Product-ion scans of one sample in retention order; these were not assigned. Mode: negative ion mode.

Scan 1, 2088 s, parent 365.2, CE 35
mz,intensity
178.9,100
347.3,66
142.9,38
112.9,33
118.9,31
305.2,31
160.9,27
203.2,26
130.8,15
148.9,9
321.0,9
274.8,8
303.2,6
292.1,4

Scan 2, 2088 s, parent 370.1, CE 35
mz,intensity
324.2,100
323.2,17

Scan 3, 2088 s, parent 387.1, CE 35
mz,intensity
341.2,100
267.2,27
369.2,20
322.8,16
340.6,14
249.1,14
161.0,10
179.0,9
342.3,9
280.1,8
296.9,6
357.3,6
281.0,6
351.2,6
343.3,5
222.2,5
137.1,5
307.0,4
290.2,4
241.2,4

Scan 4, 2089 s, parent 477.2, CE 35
mz,intensity
431.2,100
297.2,4

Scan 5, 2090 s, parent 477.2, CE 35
mz,intensity
431.2,100

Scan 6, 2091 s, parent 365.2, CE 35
mz,intensity
347.3,100
178.9,52
305.1,51
113.0,26
203.2,23
161.0,21
118.9,21
143.1,18
275.2,9
303.2,8
323.3,6
131.0,6

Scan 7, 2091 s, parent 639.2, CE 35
mz,intensity
593.3,100

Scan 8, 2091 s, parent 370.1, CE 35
mz,intensity
324.1,100
323.2,21

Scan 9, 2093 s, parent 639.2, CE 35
mz,intensity
593.3,100

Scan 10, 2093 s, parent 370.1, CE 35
mz,intensity
324.2,100
323.2,17

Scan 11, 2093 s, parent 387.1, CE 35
mz,intensity
341.1,100
267.2,16
323.0,14
249.2,10
343.3,8
300.2,6
161.1,6
263.2,6
344.3,5
225.2,4

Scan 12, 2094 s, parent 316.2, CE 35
mz,intensity
286.2,100
298.2,4

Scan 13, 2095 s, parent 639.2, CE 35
mz,intensity
593.3,100

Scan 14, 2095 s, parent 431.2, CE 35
mz,intensity
269.1,100
161.0,24
142.9,18
179.0,17
251.1,12
385.1,10
323.1,10
184.9,9
221.0,7
341.2,7
386.1,7
412.8,7
359.0,6
245.1,6
369.1,5
125.1,5
263.0,5
400.0,4

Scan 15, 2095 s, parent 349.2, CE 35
mz,intensity
161.1,100
303.1,68
289.1,58
331.0,56
187.2,35
259.1,30
305.2,26
241.2,23
229.2,23
319.1,21
313.1,19
261.3,16
270.9,16
143.1,15
113.1,12
277.1,12
321.3,12
301.3,11
340.7,11
201.3,8
217.1,7
253.1,7
285.3,7
258.5,6
179.0,6
254.0,6
141.0,6
211.2,5

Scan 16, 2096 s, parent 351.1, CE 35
mz,intensity
305.0,100
323.2,5

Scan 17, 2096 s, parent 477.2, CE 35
mz,intensity
432.2,100
431.4,24
388.3,9

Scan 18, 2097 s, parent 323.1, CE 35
mz,intensity
160.9,100
233.0,91
305.2,35
113.0,32
143.0,26
100.9,20
277.1,18
235.0,17
220.9,15
203.1,13
179.1,12
119.0,8
293.1,8
125.0,7
131.0,6
275.1,6
217.0,5
167.0,4

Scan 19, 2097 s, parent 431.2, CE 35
mz,intensity
269.2,100
179.0,34
413.3,27
143.1,22
161.0,20
221.1,17
385.1,17
387.2,16
323.0,11
185.0,10
386.3,10
267.2,9
245.2,7
124.9,7
384.2,7
251.1,7
340.5,5
263.1,5
268.1,5
202.9,4
313.1,4

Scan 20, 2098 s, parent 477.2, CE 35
mz,intensity
432.3,100
431.2,19
388.3,7

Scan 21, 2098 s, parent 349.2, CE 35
mz,intensity
161.0,100
331.1,95
303.1,75
187.1,74
289.1,69
241.0,42
261.1,32
229.3,30
305.1,28
179.0,27
258.8,21
112.9,17
313.1,11
199.1,10
131.0,9
319.1,9
235.1,9
329.7,9
233.0,8
332.3,7
194.8,7
225.0,6
321.3,6
269.3,6
253.2,6
110.9,6
239.3,6
119.1,6

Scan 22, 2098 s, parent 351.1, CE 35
mz,intensity
305.1,100

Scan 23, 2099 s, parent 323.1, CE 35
mz,intensity
161.0,100
233.1,90
305.2,33
112.9,28
143.0,27
101.0,25
277.1,22
179.0,16
221.1,15
203.1,15
235.1,11
217.1,7
275.2,7
131.0,7
159.2,5
125.0,5
129.0,5
293.2,5
119.0,5

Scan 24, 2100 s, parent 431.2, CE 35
mz,intensity
269.1,100
143.0,22
161.1,19
385.2,18
184.9,18
245.0,17
179.0,16
387.3,11
221.2,11
412.4,8
263.0,8
323.1,8
413.1,7
125.0,7
395.2,6
341.3,6
233.0,6
384.6,5
325.2,5
386.5,4
131.0,4

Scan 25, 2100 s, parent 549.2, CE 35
mz,intensity
503.2,100
387.1,18
459.0,13
531.4,11
355.2,7
540.4,5
505.3,5
532.3,5
221.1,4

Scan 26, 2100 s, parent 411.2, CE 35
mz,intensity
365.3,100

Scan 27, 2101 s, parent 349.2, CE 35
mz,intensity
161.1,100
331.2,68
289.0,63
303.1,59
305.1,50
187.1,46
179.0,35
259.0,31
241.2,30
261.1,30
229.2,26
319.1,20
271.1,17
313.3,16
113.0,16
301.2,15
143.0,15
211.0,12
201.0,8
321.2,7
225.1,6
223.0,6
140.9,6
247.1,5
285.3,5
253.1,5
171.3,5
139.0,5

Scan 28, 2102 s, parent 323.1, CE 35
mz,intensity
160.9,100
233.0,76
305.1,42
143.0,30
113.0,29
277.1,21
100.9,20
203.1,15
221.0,13
217.1,12
235.1,10
179.0,10
131.0,7
275.2,6
293.1,6
125.0,6
159.0,5
263.1,4
119.0,4
129.0,4

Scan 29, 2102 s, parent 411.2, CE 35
mz,intensity
365.3,100

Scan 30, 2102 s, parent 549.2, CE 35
mz,intensity
503.2,100
489.2,15
387.3,14
341.1,12
505.3,7
369.2,7
225.2,7
459.5,6
429.3,6
511.2,5
531.3,5
179.1,5
513.5,4

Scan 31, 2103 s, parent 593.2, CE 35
mz,intensity
413.3,100
473.1,70
503.3,52
221.1,49
179.0,40
431.3,17
532.8,15
341.0,14
263.1,13
430.2,12
574.9,12
549.4,12
412.4,10
467.3,10
281.0,9
515.3,9
539.6,9
478.0,7
311.1,6
367.3,6
531.5,6
387.5,6
562.2,5
393.3,5
396.4,5
550.4,5
191.2,5
502.4,5

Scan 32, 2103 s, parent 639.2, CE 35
mz,intensity
594.4,100
593.7,26
477.4,5

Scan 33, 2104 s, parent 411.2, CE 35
mz,intensity
365.2,100

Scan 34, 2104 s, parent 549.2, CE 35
mz,intensity
503.3,100
387.2,18
459.2,10
531.4,9
489.3,8
453.5,7
369.2,6
452.9,5

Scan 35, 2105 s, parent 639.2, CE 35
mz,intensity
594.3,100
593.3,11

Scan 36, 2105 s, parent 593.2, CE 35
mz,intensity
413.3,100
473.3,50
221.1,47
179.0,31
431.2,16
503.2,16
575.1,13
311.1,13
340.9,13
432.5,8
403.3,7
549.2,7
464.0,6
483.2,6
339.2,5
383.3,5
556.1,5
250.5,4
464.6,4
507.3,4
437.1,4
557.2,4

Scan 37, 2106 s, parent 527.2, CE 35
mz,intensity
509.4,100
347.2,62
305.3,31
467.2,25
365.2,7

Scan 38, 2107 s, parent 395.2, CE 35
mz,intensity
349.2,100
351.0,34
305.1,29
299.0,23
332.9,23
377.3,18
335.1,17
295.1,14
233.1,13
217.0,12
303.1,9
275.0,8
316.3,8
256.9,6
157.1,6
161.1,6
292.0,6
203.1,5
372.1,5
277.5,4

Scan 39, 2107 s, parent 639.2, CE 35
mz,intensity
594.3,100
593.3,20
622.2,4

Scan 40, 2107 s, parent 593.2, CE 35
mz,intensity
413.1,100
221.0,63
179.0,31
473.2,19
503.1,15
431.3,10
549.4,8
311.1,7
497.3,6
195.1,5
563.2,4

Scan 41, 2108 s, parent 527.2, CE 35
mz,intensity
509.4,100
347.3,52
305.2,39
467.4,32
365.3,7
491.3,5
466.8,4

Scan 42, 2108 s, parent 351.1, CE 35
mz,intensity
305.1,100
323.2,6

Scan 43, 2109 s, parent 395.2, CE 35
mz,intensity
349.2,100
299.0,30
303.2,20
305.1,12
377.3,11
323.1,9
217.1,8
335.3,7
233.1,7
365.2,7
253.1,6
161.0,6
280.1,5
157.0,5
126.8,4
331.1,4
215.0,4
353.3,4

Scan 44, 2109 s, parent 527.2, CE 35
mz,intensity
509.4,100
347.2,38
467.3,36
305.3,31
365.3,9

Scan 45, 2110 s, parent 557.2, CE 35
mz,intensity
511.2,100
513.5,69
467.3,44
497.1,23
461.0,20
395.3,19
437.3,16
539.4,16
521.2,16
335.1,16
377.3,13
376.2,12
319.4,9
237.2,7
435.1,7
465.2,7
495.2,7
439.3,7
502.9,6
288.9,6
223.3,6
459.1,5
313.1,5
385.2,5
477.6,5
494.3,5
217.2,5
436.2,5

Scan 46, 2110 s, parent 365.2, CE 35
mz,intensity
203.2,100
347.3,84
305.1,36
179.0,24
303.3,11
143.0,7
275.1,6
319.1,6
293.0,6
160.9,6
321.3,6
269.2,5
115.0,5
113.0,5
335.2,4

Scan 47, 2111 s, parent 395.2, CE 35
mz,intensity
349.1,100
299.1,42
217.1,17
351.1,13
233.0,11
377.0,11
367.5,7
333.2,6
258.1,5
161.2,4
276.9,4

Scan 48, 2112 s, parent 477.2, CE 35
mz,intensity
431.2,100

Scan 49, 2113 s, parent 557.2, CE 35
mz,intensity
511.3,100
513.6,69
539.3,41
377.4,27
467.3,22
515.2,18
437.2,17
436.4,17
395.4,16
537.1,13
419.3,11
217.1,11
461.0,10
416.8,10
485.0,8
325.1,8
521.3,8
412.0,7
527.2,7
463.1,7
259.3,6
441.2,6
421.3,5
242.3,5
355.4,5
538.6,5
497.4,5
447.0,5

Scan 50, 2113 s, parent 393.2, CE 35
mz,intensity
347.1,100
215.2,7
333.0,5

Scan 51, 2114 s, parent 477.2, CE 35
mz,intensity
431.2,100

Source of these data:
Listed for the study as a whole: food metagenome, blank sample
Instrument: LTQ-FT (Thermo Fisher Scientific)
Run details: food: Honey; organism: food metagenome
Study: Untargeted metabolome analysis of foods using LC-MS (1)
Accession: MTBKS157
